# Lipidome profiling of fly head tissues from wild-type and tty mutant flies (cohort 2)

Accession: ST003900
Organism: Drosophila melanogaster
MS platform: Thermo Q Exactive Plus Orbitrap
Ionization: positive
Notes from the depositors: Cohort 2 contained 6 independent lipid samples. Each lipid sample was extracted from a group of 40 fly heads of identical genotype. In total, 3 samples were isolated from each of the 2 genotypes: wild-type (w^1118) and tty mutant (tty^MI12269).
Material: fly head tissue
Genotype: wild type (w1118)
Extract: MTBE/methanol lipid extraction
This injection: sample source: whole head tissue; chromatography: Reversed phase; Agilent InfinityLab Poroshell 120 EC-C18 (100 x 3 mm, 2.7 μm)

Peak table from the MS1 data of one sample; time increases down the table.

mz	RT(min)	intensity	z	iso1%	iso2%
596.226	8.76	1.7e5	-	-	-
322.294	8.76	1.4e5	-	-	-
952.548	8.77	6.7e5	1	29	-
487.324	8.77	5.4e5	1	29	-
479.284	8.77	5.2e5	-	-	-
655.315	8.77	4.8e5	1	48	-
413.250	8.77	3.1e5	1	37	-
439.345	8.77	2.8e5	-	-	-
521.243	8.77	2.7e5	-	-	-
901.529	8.77	2.6e5	-	-	-
483.371	8.77	2.5e5	-	-	-
530.195	8.77	2.4e5	-	-	-
444.301	8.77	2.4e5	-	-	-
504.273	8.77	2.3e5	-	-	-
647.433	8.77	2.1e5	-	-	-
973.527	8.77	1.9e5	-	-	-
998.554	8.77	1.8e5	-	-	-
1048.571	8.77	1.8e5	1	45	-
672.341	8.77	1.7e5	-	-	-
563.380	8.77	1.4e5	-	-	-
469.392	8.77	1.4e5	-	-	-
598.415	8.77	1.3e5	-	-	-
634.451	8.77	1.3e5	-	-	-
548.370	8.77	2.1e5	-	-	-
601.282	8.77	1.4e5	-	-	-
514.232	8.78	3.5e5	-	-	-
458.265	8.78	2.6e5	-	-	-
518.273	8.78	1.9e5	-	-	-
951.545	8.79	1.1e6	-	-	-
443.297	8.79	9.3e5	-	-	-
969.593	8.79	4.6e5	-	-	-
987.639	8.79	4.2e5	-	-	-
457.231	8.79	3.0e5	-	-	-
558.266	8.79	2.9e5	1	42	-
1011.627	8.79	2.3e5	-	-	-
515.265	8.79	1.6e5	-	-	-
1009.621	8.80	1.0e6	-	-	-
499.285	8.80	5.6e5	1	25	-
574.244	8.80	3.5e5	-	-	-
1033.621	8.80	2.6e5	1	51	-
361.234	8.80	1.6e5	-	-	-
372.346	8.80	1.5e5	-	-	-
356.351	8.80	1.5e5	-	-	-
420.970	8.80	1.3e5	-	-	-
520.240	8.81	1.0e6	-	-	-
507.268	8.81	3.9e5	-	-	-
526.358	8.81	2.6e5	2	71	-
514.223	8.81	2.6e5	-	-	-
356.279	8.81	2.5e5	-	-	-
602.243	8.81	1.7e5	-	-	-
513.297	8.81	1.6e5	-	-	-
518.774	8.81	1.5e5	-	-	-
557.376	8.81	1.3e5	-	-	-
991.574	8.82	8.4e5	1	60	-
592.291	8.82	5.0e5	1	33	-
305.247	8.82	3.8e5	-	-	-
988.642	8.82	2.0e5	-	-	-
394.328	8.82	1.8e5	-	-	-
496.284	8.82	1.8e5	-	-	-
1013.556	8.82	1.7e5	-	-	-
608.263	8.82	1.6e5	-	-	-
438.342	8.83	1.2e6	-	-	-
467.276	8.83	8.7e5	1	23	-
435.250	8.83	8.7e5	1	32	-
339.289	8.83	7.0e5	-	-	-
1010.624	8.83	5.7e5	-	-	-
553.372	8.83	4.1e5	-	-	-
360.362	8.83	3.6e5	-	-	-
576.313	8.83	3.0e5	-	-	-
417.239	8.83	2.8e5	-	-	-
504.774	8.83	2.2e5	-	-	-
970.596	8.83	2.2e5	-	-	-
603.407	8.83	2.2e5	-	-	-
590.425	8.83	1.9e5	-	-	-
643.282	8.83	1.9e5	-	-	-
876.519	8.83	1.8e5	-	-	-
680.311	8.83	1.7e5	-	-	-
614.273	8.83	1.6e5	-	-	-
1074.586	8.83	1.4e5	-	-	-
306.250	8.83	1.4e5	-	-	-
459.269	8.83	1.3e5	-	-	-
674.294	8.83	1.3e5	-	-	-
412.341	8.83	5.1e5	-	-	-
508.272	8.83	1.3e5	-	-	-
504.846	8.83	1.3e5	-	-	-
534.286	8.84	1.7e5	-	-	-
534.277	8.85	3.2e5	-	-	-
439.317	8.85	1.9e5	-	-	-
516.807	8.85	1.9e5	-	-	-
577.316	8.85	1.4e5	-	-	-
582.311	8.86	1.2e6	-	-	-
599.455	8.86	7.4e5	-	-	-
312.253	8.86	5.6e5	-	-	-
351.250	8.86	3.1e5	-	-	-
504.344	8.86	2.8e5	-	-	-
990.655	8.86	1.8e5	-	-	-
394.316	8.87	1.0e6	1	24	-
622.303	8.87	4.9e5	-	-	-
424.361	8.87	4.2e5	-	-	-
414.357	8.87	4.0e5	-	-	-
400.274	8.87	3.0e5	-	-	-
367.245	8.87	2.4e5	-	-	-
1072.569	8.87	2.2e5	-	-	-
594.943	8.87	1.4e5	-	-	-
554.388	8.87	1.4e5	-	-	-
617.348	8.87	1.3e5	-	-	-
483.249	8.88	2.0e5	-	-	-
506.273	8.88	1.8e5	-	-	-
377.289	8.88	1.7e5	-	-	-
971.509	8.88	1.5e5	-	-	-
385.287	8.89	9.0e5	1	26	-
317.208	8.89	6.7e5	1	25	-
312.253	8.89	4.8e5	1	25	-
683.209	8.89	2.6e5	-	-	-
392.351	8.89	2.0e5	-	-	-
395.399	8.90	8.4e5	-	-	-
945.592	8.90	6.3e5	1	40	-
949.528	8.90	3.5e5	1	48	-
519.313	8.90	3.4e5	-	-	-
535.883	8.90	3.1e5	-	-	-
583.314	8.90	2.8e5	-	-	-
1050.587	8.90	2.8e5	1	59	-
595.940	8.90	2.7e5	-	-	-
506.196	8.90	2.7e5	-	-	-
458.265	8.90	2.6e5	-	-	-
619.917	8.90	2.4e5	-	-	-
999.566	8.90	2.3e5	-	-	-
678.253	8.90	1.9e5	-	-	-
327.252	8.90	1.4e5	-	-	-
490.224	8.90	1.4e5	-	-	-
563.295	8.90	1.4e5	-	-	-
434.266	8.90	8.5e5	-	-	-
550.244	8.90	6.3e5	-	-	-
925.528	8.90	5.3e5	-	-	-
976.570	8.90	4.7e5	1	31	-
534.267	8.90	3.3e5	-	-	-
471.250	8.90	3.0e5	-	-	-
539.381	8.90	2.4e5	-	-	-
449.266	8.90	1.9e5	-	-	-
429.318	8.90	1.4e5	-	-	-
490.232	8.91	5.9e5	1	40	-
482.331	8.91	2.2e5	-	-	-
460.318	8.91	2.2e5	-	-	-
947.509	8.91	1.6e5	-	-	-
327.229	8.91	1.6e5	-	-	-
413.344	8.91	1.5e5	-	-	-
1013.655	8.92	2.6e5	1	61	-
553.397	8.92	2.5e5	-	-	-
492.274	8.92	2.4e5	2	37	-
946.629	8.92	2.3e5	-	-	-
500.265	8.92	2.1e5	-	-	-
1000.570	8.92	1.4e5	-	-	-
556.249	8.92	1.3e5	-	-	-
1035.637	8.93	7.2e5	1	50	27
441.188	8.93	5.8e5	-	-	-
616.344	8.93	3.5e5	-	-	-
786.431	8.93	2.6e5	-	-	-
989.556	8.93	1.9e5	-	-	-
340.292	8.93	1.7e5	-	-	-
527.305	8.93	1.6e5	-	-	-
535.270	8.93	1.3e5	-	-	-
329.159	8.94	1.1e6	-	-	-
491.340	8.94	8.0e5	-	-	-
547.282	8.94	6.5e5	-	-	-
997.549	8.94	2.8e5	-	-	-
476.320	8.94	2.5e5	-	-	-
1017.589	8.94	2.1e5	1	70	-
529.313	8.94	1.9e5	2	76	-
848.556	8.94	1.5e5	-	-	-
496.240	8.95	1.1e6	-	-	-
505.355	8.95	3.4e5	-	-	-
926.531	8.95	2.8e5	-	-	-
407.269	8.95	1.8e5	-	-	-
463.261	8.95	1.4e5	-	-	-
578.243	8.96	2.1e5	-	-	-
827.045	8.96	1.9e5	-	-	-
519.281	8.96	1.3e5	-	-	-
484.329	8.96	2.8e5	-	-	-
420.258	8.96	2.6e5	-	-	-
510.363	8.96	1.7e5	-	-	-
504.352	8.97	1.1e6	-	-	-
350.289	8.97	8.4e5	1	20	-
975.566	8.97	7.6e5	-	-	-
555.429	8.97	7.2e5	-	-	-
785.428	8.97	6.9e5	-	-	-
556.441	8.97	3.7e5	-	-	-
448.290	8.97	3.3e5	-	-	-
827.438	8.97	3.3e5	-	-	-
568.261	8.97	3.2e5	-	-	-
435.269	8.97	2.6e5	-	-	-
559.380	8.97	2.5e5	-	-	-
396.402	8.97	2.4e5	-	-	-
330.162	8.97	2.3e5	-	-	-
572.226	8.97	2.3e5	-	-	-
507.217	8.97	2.1e5	-	-	-
562.244	8.97	2.0e5	-	-	-
805.032	8.97	1.7e5	-	-	-
492.343	8.97	1.7e5	-	-	-
391.331	8.97	1.4e5	-	-	-
504.846	8.97	1.4e5	-	-	-
471.751	8.97	1.4e5	-	-	-
420.367	8.97	1.4e5	-	-	-
512.306	8.98	3.3e5	-	-	-
405.238	8.98	2.6e5	-	-	-
551.248	8.98	1.7e5	-	-	-
587.318	8.98	1.3e5	-	-	-
518.346	8.99	2.4e5	-	-	-
505.281	9.00	2.2e5	-	-	-
427.220	9.00	1.7e5	-	-	-
422.323	9.01	9.3e5	1	26	-
321.239	9.01	3.4e5	-	-	-
497.243	9.01	2.8e5	-	-	-
804.530	9.01	2.0e5	-	-	-
862.608	9.01	1.6e5	-	-	-
548.285	9.01	1.4e5	-	-	-
493.292	9.02	6.6e5	-	-	-
858.577	9.02	4.2e5	1	59	-
953.562	9.02	4.0e5	1	51	-
440.373	9.02	3.3e5	-	-	-
353.265	9.02	2.9e5	-	-	-
556.336	9.02	2.8e5	-	-	-
333.263	9.02	2.7e5	-	-	-
380.336	9.02	2.0e5	-	-	-
471.292	9.02	1.7e5	-	-	-
828.442	9.02	1.7e5	-	-	-
836.050	9.02	1.7e5	-	-	-
557.444	9.02	1.5e5	-	-	-
814.037	9.02	1.4e5	-	-	-
538.313	9.02	1.4e5	-	-	-
930.564	9.02	1.1e6	-	-	-
318.263	9.02	9.6e5	-	-	-
951.543	9.02	4.9e5	1	56	-
902.603	9.02	2.9e5	-	-	-
520.279	9.02	2.3e5	1	38	-
438.305	9.02	2.2e5	2	65	-
466.337	9.02	2.1e5	-	-	-
482.833	9.02	1.8e5	-	-	-
475.280	9.02	1.6e5	-	-	-
560.385	9.02	1.5e5	-	-	-
981.589	9.02	1.4e5	-	-	-
676.525	9.02	1.4e5	-	-	-
511.303	9.03	1.1e6	-	-	-
826.543	9.03	1.9e5	-	-	-
586.327	9.03	1.5e5	-	-	-
509.278	9.04	8.5e5	1	34	-
339.193	9.04	5.4e5	1	23	-
460.280	9.04	1.5e5	-	-	-
512.415	9.05	5.8e5	-	-	-
814.552	9.05	4.5e5	1	46	-
931.567	9.05	3.7e5	-	-	-
791.522	9.05	3.3e5	1	26	-
589.420	9.05	3.0e5	-	-	-
346.331	9.05	2.3e5	-	-	-
818.582	9.05	2.1e5	1	49	-
782.517	9.05	1.9e5	-	-	-
506.287	9.06	2.5e5	-	-	-
661.506	9.06	2.2e5	-	-	-
375.329	9.06	1.8e5	-	-	-
332.279	9.07	3.5e5	1	31	-
319.267	9.07	2.2e5	-	-	-
993.590	9.08	9.0e5	1	63	-
393.239	9.08	4.0e5	-	-	-
819.506	9.08	1.7e5	-	-	-
1028.619	9.08	1.5e5	-	-	-
336.310	9.08	1.5e5	-	-	-
502.327	9.09	3.9e5	-	-	-
391.206	9.09	3.8e5	-	-	-
769.509	9.09	3.4e5	-	-	-
789.480	9.09	1.9e5	-	-	-
1023.636	9.09	1.9e5	1	84	-
700.310	9.09	1.6e5	-	-	-
1036.640	9.09	2.9e5	-	-	-
1040.674	9.10	8.2e5	-	-	-
971.608	9.10	4.6e5	1	56	-
515.355	9.10	4.3e5	-	-	-
578.392	9.10	3.1e5	-	-	-
462.258	9.10	2.5e5	-	-	-
580.391	9.10	2.0e5	-	-	-
513.418	9.10	1.6e5	-	-	-
438.807	9.10	1.4e5	-	-	-
1015.572	9.10	1.3e5	-	-	-
487.296	9.11	8.9e5	-	-	-
374.326	9.11	5.3e5	-	-	-
706.327	9.11	2.7e5	1	50	-
619.310	9.11	2.5e5	-	-	-
428.276	9.11	2.4e5	-	-	-
621.314	9.11	1.6e5	-	-	-
1028.119	9.11	1.5e5	-	-	-
574.258	9.11	1.5e5	-	-	-
656.261	9.11	1.4e5	-	-	-
602.329	9.12	4.5e5	-	-	-
539.312	9.12	3.7e5	2	60	-
542.822	9.12	2.0e5	-	-	-
561.296	9.12	1.8e5	-	-	-
338.328	9.12	1.5e5	-	-	-
1062.155	9.12	1.3e5	-	-	-
1050.655	9.13	5.8e5	2	86	-
579.387	9.13	5.4e5	-	-	-
588.417	9.13	5.2e5	-	-	-
760.504	9.13	3.9e5	-	-	-
1041.677	9.13	2.7e5	-	-	-
747.998	9.13	2.6e5	-	-	-
774.556	9.13	2.2e5	-	-	-
640.288	9.13	2.2e5	-	-	-
813.535	9.13	2.0e5	-	-	-
607.443	9.13	1.9e5	-	-	-
902.535	9.13	1.8e5	-	-	-
919.673	9.13	1.7e5	-	-	-
1052.660	9.13	1.6e5	-	-	-
394.243	9.13	1.5e5	-	-	-
341.265	9.13	1.4e5	-	-	-
1038.149	9.13	1.3e5	-	-	-
574.401	9.14	9.7e5	-	-	-
801.987	9.14	9.0e5	2	87	-
618.307	9.14	8.8e5	-	-	-
770.525	9.14	4.6e5	1	48	-
411.250	9.14	2.7e5	-	-	-
433.285	9.14	2.4e5	-	-	-
770.011	9.14	2.3e5	-	-	-
532.353	9.14	2.2e5	-	-	-
520.715	9.14	1.8e5	-	-	-
462.297	9.14	1.7e5	-	-	-
627.298	9.14	1.7e5	-	-	-
458.347	9.14	1.5e5	-	-	-
504.343	9.14	1.4e5	-	-	-
461.303	9.14	1.4e5	-	-	-
488.299	9.15	2.6e5	-	-	-
738.992	9.15	2.5e5	-	-	-
311.294	9.15	1.8e5	-	-	-
788.945	9.15	1.5e5	-	-	-
1016.623	9.15	1.3e5	-	-	-
560.293	9.15	4.4e5	-	-	-
603.332	9.15	2.4e5	-	-	-
775.480	9.15	2.2e5	-	-	-
675.521	9.15	2.0e5	-	-	-
550.303	9.15	1.9e5	-	-	-
792.024	9.15	1.7e5	-	-	-
519.962	9.15	1.7e5	-	-	-
411.303	9.16	1.2e6	1	26	-
545.329	9.16	7.3e5	1	17	-
468.389	9.16	5.8e5	-	-	-
471.329	9.16	5.3e5	-	-	-
483.286	9.16	3.5e5	1	32	-
325.177	9.16	3.3e5	1	31	-
502.321	9.16	3.1e5	-	-	-
725.483	9.16	2.8e5	-	-	-
485.111	9.16	2.7e5	-	-	-
506.330	9.16	2.4e5	-	-	-
702.535	9.16	2.0e5	-	-	-
512.298	9.16	1.6e5	-	-	-
727.502	9.16	1.5e5	-	-	-
621.459	9.16	1.4e5	-	-	-
556.336	9.17	5.9e5	1	26	-
781.462	9.17	2.4e5	-	-	-
532.288	9.17	2.3e5	-	-	-
1031.135	9.17	2.2e5	-	-	-
434.265	9.17	2.2e5	-	-	-
422.310	9.17	1.8e5	-	-	-
322.295	9.17	1.8e5	-	-	-
327.250	9.17	1.7e5	-	-	-
791.954	9.17	1.4e5	-	-	-
465.207	9.17	1.4e5	-	-	-
1030.594	9.18	1.9e5	2	101	-
1027.588	9.18	1.4e5	-	-	-
1001.582	9.19	4.6e5	-	-	-
529.781	9.19	2.5e5	-	-	-
731.454	9.19	1.9e5	-	-	-
777.954	9.19	1.6e5	-	-	-
1049.651	9.19	1.4e5	-	-	-
518.290	9.20	6.5e5	-	-	-
565.397	9.20	5.9e5	-	-	-
999.629	9.20	5.1e5	1	28	-
1030.133	9.20	3.6e5	-	-	-
747.496	9.20	3.3e5	-	-	-
460.274	9.20	3.3e5	-	-	-
510.301	9.20	3.2e5	2	74	-
703.470	9.20	2.9e5	-	-	-
505.251	9.20	2.6e5	-	-	-
1009.611	9.20	2.4e5	-	-	-
789.986	9.20	2.2e5	2	65	-
518.245	9.20	1.9e5	-	-	-
1039.156	9.20	1.8e5	-	-	-
710.460	9.20	1.6e5	-	-	-
371.101	9.20	1.6e5	-	-	-
393.285	9.20	1.5e5	-	-	-
716.979	9.20	1.3e5	-	-	-
1041.587	9.21	5.2e5	1	71	-
1040.626	9.21	3.1e5	2	115	-
694.465	9.21	2.1e5	-	-	-
461.278	9.21	2.0e5	-	-	-
1023.564	9.21	2.0e5	-	-	-
521.793	9.21	1.7e5	-	-	-
659.946	9.21	1.6e5	-	-	-
989.051	9.21	4.6e5	-	-	-
1015.671	9.21	3.4e5	1	74	-
1002.586	9.21	3.2e5	-	-	-
1009.572	9.21	2.9e5	1	57	-
761.006	9.21	2.1e5	-	-	-
1035.577	9.21	2.0e5	-	-	-
1029.127	9.21	1.9e5	-	-	-
